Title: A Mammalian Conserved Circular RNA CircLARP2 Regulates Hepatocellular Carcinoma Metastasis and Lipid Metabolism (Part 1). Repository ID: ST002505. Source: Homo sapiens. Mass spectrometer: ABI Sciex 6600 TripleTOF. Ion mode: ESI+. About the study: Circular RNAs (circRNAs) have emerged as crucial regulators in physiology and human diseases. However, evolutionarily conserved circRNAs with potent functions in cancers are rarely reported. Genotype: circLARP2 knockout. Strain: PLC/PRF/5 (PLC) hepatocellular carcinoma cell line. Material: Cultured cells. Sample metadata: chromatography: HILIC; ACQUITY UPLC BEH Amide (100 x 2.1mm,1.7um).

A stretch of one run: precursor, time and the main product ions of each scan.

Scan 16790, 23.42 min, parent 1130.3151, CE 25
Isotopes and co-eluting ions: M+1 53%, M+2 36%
mz:355.0698 ab:100;
mz:239.0942 ab:92;
mz:299.0612 ab:69;
mz:359.0273 ab:60;
mz:356.0693 ab:47;
mz:225.0416 ab:46;
mz:429.0890 ab:42;
mz:90.9768 ab:41;
mz:167.0554 ab:35;
mz:360.0256 ab:34;
mz:357.0666 ab:34;
mz:91.0575 ab:33;
mz:300.0604 ab:32;
mz:214.9012 ab:30;
mz:301.0585 ab:29;
mz:281.0536 ab:27;
mz:430.0871 ab:27;
mz:240.0950 ab:21;
mz:221.0827 ab:21;
mz:912.5605 ab:20;
mz:431.0818 ab:20;
mz:285.0092 ab:19;
mz:829.7331 ab:19;
mz:741.0121 ab:17;
mz:104.0230 ab:16;
mz:482.5609 ab:16

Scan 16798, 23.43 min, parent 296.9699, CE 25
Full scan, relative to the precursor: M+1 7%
mz:232.9275 ab:100;
mz:250.9381 ab:56;
mz:279.2312 ab:25;
mz:214.9169 ab:21;
mz:255.9432 ab:16;
mz:256.2626 ab:10;
mz:90.9769 ab:9;
mz:80.9482 ab:8;
mz:273.9533 ab:6;
mz:95.0858 ab:6;
mz:261.2202 ab:5;
mz:274.9744 ab:5;
mz:204.9328 ab:4

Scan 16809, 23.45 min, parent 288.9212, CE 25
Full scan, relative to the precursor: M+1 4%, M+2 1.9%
mz:90.9769 ab:100;
mz:220.9339 ab:58

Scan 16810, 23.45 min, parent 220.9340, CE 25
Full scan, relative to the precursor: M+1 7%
mz:90.9769 ab:100

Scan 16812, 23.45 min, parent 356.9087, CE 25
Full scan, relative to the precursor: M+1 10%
mz:220.9340 ab:100;
mz:90.9769 ab:58;
mz:288.9212 ab:46;
mz:328.8640 ab:4

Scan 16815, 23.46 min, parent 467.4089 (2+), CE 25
mz:467.4137 ab:100;
mz:90.9768 ab:27;
mz:95.0858 ab:21;
mz:109.1012 ab:17;
mz:85.1016 ab:12;
mz:183.1740 ab:12;
mz:81.0701 ab:9;
mz:349.8541 ab:9;
mz:155.1426 ab:8;
mz:211.2054 ab:8;
mz:262.9223 ab:7;
mz:83.0857 ab:6;
mz:426.7956 ab:6;
mz:239.2370 ab:6;
mz:417.8417 ab:6;
mz:173.1168 ab:5;
mz:288.9235 ab:5;
mz:97.1015 ab:5;
mz:123.1173 ab:5;
mz:220.9339 ab:5;
mz:137.1324 ab:4;
mz:408.7850 ab:4;
mz:336.8002 ab:4;
mz:194.9344 ab:3;
mz:80.9479 ab:3;
mz:412.4832 ab:3;
mz:399.8304 ab:3;
mz:367.8645 ab:2

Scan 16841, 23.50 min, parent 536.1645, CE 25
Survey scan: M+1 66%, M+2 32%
mz:299.0609 ab:100;
mz:90.9768 ab:28;
mz:415.0364 ab:27;
mz:167.0554 ab:25;
mz:330.8444 ab:21;
mz:281.0515 ab:12;
mz:359.0276 ab:11;
mz:344.9770 ab:9;
mz:239.0947 ab:8;
mz:467.8206 ab:8;
mz:503.1061 ab:7;
mz:149.0451 ab:7;
mz:262.9207 ab:6;
mz:216.0290 ab:6;
mz:80.9483 ab:6;
mz:349.8550 ab:6;
mz:221.0843 ab:5;
mz:91.0577 ab:5;
mz:417.8408 ab:5;
mz:399.8333 ab:4

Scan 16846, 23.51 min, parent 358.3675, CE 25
mz:358.3674 ab:100;
mz:90.9769 ab:11;
mz:298.8765 ab:9;
mz:220.9338 ab:6;
mz:221.9375 ab:3;
mz:168.9637 ab:3;
mz:80.9481 ab:3;
mz:298.9179 ab:2;
mz:290.9767 ab:2;
mz:161.0180 ab:2;
mz:170.9569 ab:2;
mz:290.0083 ab:2;
mz:289.9243 ab:2;
mz:152.9478 ab:1;
mz:116.0520 ab:1;
mz:339.9055 ab:1;
mz:112.0814 ab:1

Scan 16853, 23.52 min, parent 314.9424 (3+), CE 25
mz:268.9107 ab:100;
mz:250.9001 ab:69;
mz:203.1274 ab:41;
mz:259.1902 ab:24;
mz:273.9164 ab:15;
mz:291.9261 ab:14;
mz:280.2353 ab:12;
mz:232.8892 ab:12;
mz:298.2440 ab:11;
mz:90.9770 ab:9;
mz:139.1115 ab:8;
mz:246.8593 ab:8;
mz:80.9482 ab:7;
mz:224.9219 ab:7;
mz:264.8695 ab:6;
mz:286.9208 ab:6;
mz:164.9203 ab:6;
mz:121.1012 ab:6;
mz:222.9059 ab:5;
mz:184.8888 ab:5;
mz:246.9443 ab:5;
mz:310.9586 ab:5;
mz:206.9109 ab:5;
mz:185.1163 ab:4;
mz:292.9474 ab:4

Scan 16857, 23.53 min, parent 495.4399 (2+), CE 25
mz:495.4403 ab:100;
mz:439.2023 ab:40;
mz:336.8019 ab:20;
mz:383.1389 ab:15;
mz:95.0855 ab:14;
mz:318.7910 ab:14;
mz:109.1012 ab:11;
mz:183.1739 ab:10;
mz:90.9768 ab:9;
mz:436.8899 ab:7;
mz:239.2370 ab:7;
mz:220.9338 ab:6;
mz:395.8515 ab:6;
mz:319.8013 ab:6;
mz:81.0702 ab:6;
mz:282.9040 ab:5;
mz:85.1016 ab:5;
mz:214.9482 ab:5;
mz:83.0859 ab:5;
mz:123.1167 ab:5;
mz:350.8908 ab:4;
mz:386.8676 ab:4;
mz:440.2084 ab:4;
mz:262.9257 ab:3;
mz:214.9682 ab:3;
mz:288.9210 ab:3;
mz:211.2052 ab:3;
mz:477.9203 ab:3

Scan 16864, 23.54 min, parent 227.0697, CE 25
mz:90.9769 ab:100;
mz:84.9600 ab:56;
mz:143.9965 ab:44;
mz:125.9861 ab:24;
mz:158.9638 ab:15;
mz:163.0272 ab:13;
mz:167.0126 ab:10;
mz:102.9704 ab:9;
mz:186.0433 ab:6;
mz:162.0071 ab:5;
mz:125.0960 ab:4

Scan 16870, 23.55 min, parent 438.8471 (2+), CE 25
mz:220.9342 ab:100;
mz:288.9213 ab:88;
mz:90.9769 ab:67;
mz:183.1737 ab:35;
mz:95.0858 ab:32;
mz:81.0703 ab:31;
mz:109.1011 ab:31;
mz:213.9928 ab:22;
mz:239.1478 ab:18;
mz:383.1397 ab:18;
mz:85.1015 ab:16;
mz:133.0860 ab:14;
mz:83.0860 ab:14;
mz:97.1014 ab:12;
mz:127.1114 ab:10;
mz:123.1165 ab:9;
mz:388.8887 ab:9;
mz:80.9481 ab:8;
mz:327.0755 ab:8;
mz:308.9147 ab:8;
mz:127.0751 ab:7;
mz:137.1325 ab:7;
mz:282.9037 ab:7;
mz:211.2057 ab:7;
mz:209.5784 ab:6;
mz:112.6362 ab:5

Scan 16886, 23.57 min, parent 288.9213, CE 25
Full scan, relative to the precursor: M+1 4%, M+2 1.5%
mz:90.9769 ab:100;
mz:220.9339 ab:61

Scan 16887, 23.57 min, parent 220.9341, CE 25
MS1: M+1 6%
mz:90.9769 ab:100

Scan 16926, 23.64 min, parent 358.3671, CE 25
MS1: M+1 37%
mz:358.3674 ab:100;
mz:90.9768 ab:10;
mz:298.8773 ab:7;
mz:220.9343 ab:4;
mz:168.9631 ab:3;
mz:80.9480 ab:3;
mz:221.9373 ab:2;
mz:290.9277 ab:2;
mz:298.9149 ab:1;
mz:82.9453 ab:1;
mz:161.0179 ab:1;
mz:164.9207 ab:1;
mz:222.9348 ab:1;
mz:330.8958 ab:1;
mz:170.9576 ab:1;
mz:162.0360 ab:1;
mz:300.3214 ab:1;
mz:107.9666 ab:1;
mz:354.9864 ab:1;
mz:91.9794 ab:1;
mz:339.9049 ab:1;
mz:126.8842 ab:1

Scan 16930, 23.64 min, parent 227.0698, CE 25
mz:90.9769 ab:100;
mz:84.9600 ab:39;
mz:143.9965 ab:31;
mz:125.9861 ab:21;
mz:158.9637 ab:16;
mz:163.0272 ab:10;
mz:167.0125 ab:7;
mz:102.9705 ab:7;
mz:162.0070 ab:5

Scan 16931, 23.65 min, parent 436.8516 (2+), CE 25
mz:220.9339 ab:100;
mz:288.9212 ab:80;
mz:90.9768 ab:41;
mz:214.3907 ab:6

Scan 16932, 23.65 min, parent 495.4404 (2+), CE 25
mz:495.4399 ab:100;
mz:439.2023 ab:37;
mz:336.8015 ab:27;
mz:383.1398 ab:19;
mz:318.7919 ab:17;
mz:95.0858 ab:14;
mz:90.9771 ab:14;
mz:109.1009 ab:11;
mz:436.8919 ab:10;
mz:183.1742 ab:10;
mz:85.1013 ab:8;
mz:83.0857 ab:7;
mz:81.0700 ab:7;
mz:239.2366 ab:5;
mz:395.8534 ab:5;
mz:282.9048 ab:5;
mz:350.8925 ab:5;
mz:123.1167 ab:5;
mz:477.9156 ab:4;
mz:319.7995 ab:4;
mz:211.2045 ab:4;
mz:216.5374 ab:4;
mz:359.8169 ab:4;
mz:97.1015 ab:4;
mz:386.8676 ab:3;
mz:354.8120 ab:3;
mz:440.2048 ab:3;
mz:80.9479 ab:3

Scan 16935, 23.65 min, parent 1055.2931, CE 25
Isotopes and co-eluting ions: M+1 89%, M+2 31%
mz:299.0607 ab:100;
mz:239.0945 ab:95;
mz:355.0704 ab:77;
mz:359.0289 ab:52;
mz:356.0707 ab:51;
mz:300.0624 ab:51;
mz:167.0556 ab:39;
mz:90.9769 ab:35;
mz:285.0092 ab:29;
mz:429.0898 ab:26;
mz:91.0574 ab:25;
mz:301.8545 ab:25;
mz:221.0822 ab:23;
mz:415.0378 ab:20;
mz:240.0967 ab:19;
mz:360.0289 ab:19;
mz:225.0419 ab:17;
mz:226.0453 ab:17;
mz:1016.1403 ab:17;
mz:288.9229 ab:16;
mz:149.9898 ab:16;
mz:873.7073 ab:16;
mz:281.0521 ab:15;
mz:176.9737 ab:15

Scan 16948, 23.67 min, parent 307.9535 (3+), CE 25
mz:90.9769 ab:100;
mz:284.9358 ab:41;
mz:266.9258 ab:41;
mz:243.9221 ab:18;
mz:226.8910 ab:16;
mz:242.9074 ab:16;
mz:290.1805 ab:16;
mz:192.1378 ab:15;
mz:158.9632 ab:14;
mz:290.2144 ab:14;
mz:262.8871 ab:13;
mz:220.9052 ab:12;
mz:258.8948 ab:12;
mz:244.9026 ab:11;
mz:290.2486 ab:10;
mz:240.9029 ab:10;
mz:285.0070 ab:10;
mz:273.1311 ab:9;
mz:223.6256 ab:8;
mz:99.0354 ab:8;
mz:108.5665 ab:8;
mz:221.0163 ab:8

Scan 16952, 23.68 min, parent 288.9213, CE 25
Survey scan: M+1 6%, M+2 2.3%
mz:90.9769 ab:100;
mz:220.9339 ab:60

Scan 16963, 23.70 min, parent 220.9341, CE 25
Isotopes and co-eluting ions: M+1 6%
mz:90.9769 ab:100

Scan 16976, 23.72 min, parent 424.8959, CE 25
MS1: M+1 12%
mz:220.9341 ab:100;
mz:288.9213 ab:74;
mz:90.9769 ab:54;
mz:356.8484 ab:9;
mz:374.8586 ab:5;
mz:95.0857 ab:4;
mz:378.8395 ab:4

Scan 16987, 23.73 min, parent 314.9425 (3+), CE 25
mz:268.9109 ab:100;
mz:250.9003 ab:70;
mz:203.1273 ab:42;
mz:259.1889 ab:24;
mz:232.8901 ab:16;
mz:291.9282 ab:15;
mz:273.9172 ab:14;
mz:280.2352 ab:13;
mz:90.9771 ab:12;
mz:298.2461 ab:11;
mz:139.1114 ab:9;
mz:224.9215 ab:8;
mz:246.8602 ab:8;
mz:185.1171 ab:7;
mz:184.8889 ab:7;
mz:80.9482 ab:6;
mz:310.9576 ab:6;
mz:121.1011 ab:6;
mz:164.9200 ab:6;
mz:264.8695 ab:5;
mz:286.9227 ab:5;
mz:206.9106 ab:5;
mz:292.9470 ab:5

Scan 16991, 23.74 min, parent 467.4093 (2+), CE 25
mz:467.4140 ab:100;
mz:90.9769 ab:33;
mz:95.0859 ab:23;
mz:109.1011 ab:22;
mz:183.1744 ab:14;
mz:85.1016 ab:13;
mz:81.0704 ab:11;
mz:262.9230 ab:10;
mz:349.8550 ab:9;
mz:155.1429 ab:9;
mz:211.2057 ab:8;
mz:426.7999 ab:7;
mz:399.8320 ab:7;
mz:83.0859 ab:6;
mz:220.9334 ab:6;
mz:417.8433 ab:6;
mz:288.9213 ab:6;
mz:216.2110 ab:6;
mz:194.9350 ab:5;
mz:97.1014 ab:4;
mz:239.2358 ab:4;
mz:173.1168 ab:4;
mz:123.1168 ab:4;
mz:318.7922 ab:4;
mz:155.1065 ab:3;
mz:408.7898 ab:3;
mz:137.0593 ab:3;
mz:95.2616 ab:3

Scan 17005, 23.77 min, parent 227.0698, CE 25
mz:90.9769 ab:100;
mz:84.9600 ab:38;
mz:143.9965 ab:29;
mz:125.9861 ab:18;
mz:158.9638 ab:17;
mz:163.0273 ab:9;
mz:102.9705 ab:6;
mz:167.0124 ab:5

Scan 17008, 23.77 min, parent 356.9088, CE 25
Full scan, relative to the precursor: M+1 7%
mz:220.9340 ab:100;
mz:90.9769 ab:59;
mz:288.9213 ab:44

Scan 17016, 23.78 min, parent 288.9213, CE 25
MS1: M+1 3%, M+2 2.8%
mz:90.9769 ab:100;
mz:220.9340 ab:58

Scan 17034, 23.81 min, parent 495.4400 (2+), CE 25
mz:495.4400 ab:100;
mz:439.2021 ab:31;
mz:95.0858 ab:18;
mz:336.8016 ab:14;
mz:183.1743 ab:14;
mz:383.1384 ab:13;
mz:109.1013 ab:11;
mz:318.7926 ab:10;
mz:85.1014 ab:8;
mz:90.9768 ab:7;
mz:83.0857 ab:6;
mz:220.9340 ab:6;
mz:282.9047 ab:5;
mz:81.0702 ab:5;
mz:350.8924 ab:5;
mz:395.8530 ab:4;
mz:97.1012 ab:4;
mz:123.1169 ab:4;
mz:404.8727 ab:4;
mz:211.2044 ab:4;
mz:359.8170 ab:4;
mz:436.8891 ab:3;
mz:216.3496 ab:3;
mz:262.9259 ab:3;
mz:239.2364 ab:3;
mz:773.7763 ab:3;
mz:967.0205 ab:3;
mz:354.7144 ab:2

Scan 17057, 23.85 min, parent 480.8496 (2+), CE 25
mz:282.9042 ab:100;
mz:350.8921 ab:79;
mz:90.9770 ab:65;
mz:300.9153 ab:34;
mz:220.9343 ab:33;
mz:262.9214 ab:33;
mz:412.8616 ab:25;
mz:323.9307 ab:13;
mz:430.8728 ab:13;
mz:215.7901 ab:10;
mz:194.9349 ab:9;
mz:362.8858 ab:8;
mz:80.9483 ab:8;
mz:95.0856 ab:8;
mz:123.0798 ab:6;
mz:109.1007 ab:6;
mz:325.9595 ab:6;
mz:537.5880 ab:6;
mz:141.0905 ab:6;
mz:279.7704 ab:6;
mz:123.1163 ab:6;
mz:453.8903 ab:6;
mz:490.3599 ab:5;
mz:303.6945 ab:5;
mz:231.6828 ab:5;
mz:118.5784 ab:5;
mz:434.9613 ab:5;
mz:269.5521 ab:5
